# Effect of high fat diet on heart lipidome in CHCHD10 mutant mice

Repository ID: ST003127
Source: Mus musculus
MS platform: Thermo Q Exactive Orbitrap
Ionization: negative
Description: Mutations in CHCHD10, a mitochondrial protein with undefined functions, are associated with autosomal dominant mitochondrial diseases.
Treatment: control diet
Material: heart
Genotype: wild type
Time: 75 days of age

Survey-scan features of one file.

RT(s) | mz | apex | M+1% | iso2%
925 | 928.5273 | 1.3e5 | 40 | -
925 | 880.5343 | 8.6e4 | 22 | -
926 | 1165.9882 | 1.8e5 | - | -
926 | 791.5431 | 1.2e5 | 36 | -
926 | 779.4877 | 5.2e4 | - | -
927 | 1527.0636 | 4.5e5 | 80 | 49
927 | 926.5916 | 3.3e5 | 55 | 27
927 | 231.9315 | 2.6e5 | - | -
927 | 1575.0722 | 1.9e5 | 71 | 54
927 | 686.4770 | 1.4e5 | 41 | -
927 | 1502.0513 | 5.4e4 | - | -
928 | 836.5227 | 3.0e5 | 58 | -
928 | 909.5505 | 2.4e5 | 78 | -
928 | 829.4788 | 2.2e5 | - | -
928 | 1533.0159 | 1.1e5 | 93 | 49
928 | 840.4247 | 9.2e4 | - | -
928 | 870.3694 | 7.6e4 | - | -
928 | 1595.0482 | 7.5e4 | 94 | 102
928 | 773.4936 | 6.1e4 | - | -
928 | 879.5850 | 5.0e4 | - | -
928 | 809.4743 | 4.9e4 | - | -
928 | 944.5126 | 4.4e4 | - | -
930 | 1492.0118 | 5.5e5 | 106 | 51
930 | 881.4778 | 4.5e5 | 46 | 12
930 | 875.4606 | 2.5e5 | 45 | -
930 | 845.4267 | 2.1e5 | 27 | 18
930 | 803.4617 | 2.1e5 | 48 | 38
930 | 886.4318 | 1.9e5 | 38 | -
930 | 843.4779 | 1.6e5 | 52 | -
930 | 897.4534 | 1.1e5 | - | -
930 | 808.5505 | 1.1e5 | 52 | -
930 | 297.2431 | 4.5e4 | - | -
930 | 759.5651 | 4.4e4 | - | -
930 | 913.4116 | 4.3e4 | - | -
931 | 1513.9912 | 1.9e5 | 88 | 49
931 | 844.4216 | 1.5e5 | - | -
931 | 949.4654 | 1.2e5 | 67 | -
931 | 943.4475 | 1.0e5 | 47 | -
931 | 865.4608 | 9.1e4 | 61 | -
931 | 1068.6689 | 7.6e4 | - | -
932 | 763.5608 | 5.1e5 | 46 | 11
932 | 898.4651 | 1.4e5 | 47 | -
932 | 1551.0632 | 5.9e4 | - | -
933 | 953.5382 | 1.8e5 | - | -
933 | 970.5248 | 7.5e4 | - | -
933 | 937.5309 | 6.0e4 | - | -
933 | 1553.0731 | 5.3e4 | - | -
933 | 689.4759 | 5.1e4 | - | -
933 | 906.3459 | 4.5e4 | - | -
934 | 919.5507 | 1.3e5 | - | -
934 | 1518.0294 | 9.1e4 | 66 | -
934 | 1069.6709 | 5.9e4 | - | -
934 | 888.4363 | 5.5e4 | - | -
934 | 340.2028 | 4.3e4 | - | -
935 | 1165.6904 | 1.4e5 | 91 | 47
935 | 786.4756 | 1.2e5 | - | -
935 | 907.4926 | 7.3e4 | 35 | -
935 | 871.4466 | 7.2e4 | - | -
935 | 1021.5245 | 6.4e4 | - | -
935 | 602.8913 | 4.4e4 | - | -
937 | 939.5246 | 1.7e5 | 59 | -
937 | 847.5497 | 1.0e5 | - | -
937 | 954.5396 | 8.2e4 | 37 | -
937 | 906.5487 | 7.7e4 | 47 | -
937 | 912.4465 | 4.5e4 | - | -
937 | 720.4656 | 4.4e4 | - | -
938 | 838.5607 | 6.2e5 | 51 | 16
938 | 748.4903 | 3.4e5 | 57 | 17
938 | 880.5108 | 3.3e5 | 39 | 15
938 | 839.5057 | 3.2e5 | 39 | 14
938 | 832.5494 | 2.4e5 | 51 | -
938 | 860.5813 | 1.7e5 | 55 | -
938 | 856.4976 | 1.4e5 | - | -
938 | 897.5015 | 1.1e5 | - | -
938 | 1247.7234 | 1.1e5 | 86 | 44
938 | 1263.7191 | 8.6e4 | 86 | -
938 | 326.1873 | 8.0e4 | - | -
938 | 634.8812 | 7.8e4 | 51 | -
938 | 969.5645 | 6.1e4 | - | -
938 | 1509.0139 | 6.0e4 | 84 | -
938 | 916.4690 | 5.4e4 | - | -
938 | 872.4936 | 5.4e4 | - | -
938 | 1007.5098 | 5.1e4 | - | -
938 | 1559.0257 | 4.9e4 | 83 | -
938 | 781.4834 | 4.7e4 | - | -
939 | 866.5912 | 8.5e4 | 69 | -
939 | 948.4974 | 8.3e4 | - | -
939 | 602.4825 | 6.7e4 | 45 | -
940 | 379.2683 | 5.9e4 | - | -
940 | 1500.0484 | 4.9e4 | 121 | -
941 | 780.4795 | 1.2e5 | - | -
941 | 1576.0397 | 5.4e4 | - | -
941 | 931.9952 | 4.7e4 | - | -
942 | 897.5501 | 4.6e5 | 44 | 13
942 | 847.4860 | 4.1e5 | 40 | 13
942 | 808.5142 | 3.3e5 | 49 | -
942 | 898.4841 | 3.1e5 | 43 | 18
942 | 838.5197 | 2.3e5 | - | -
942 | 825.5045 | 1.6e5 | 26 | -
942 | 892.4659 | 1.6e5 | 54 | 42
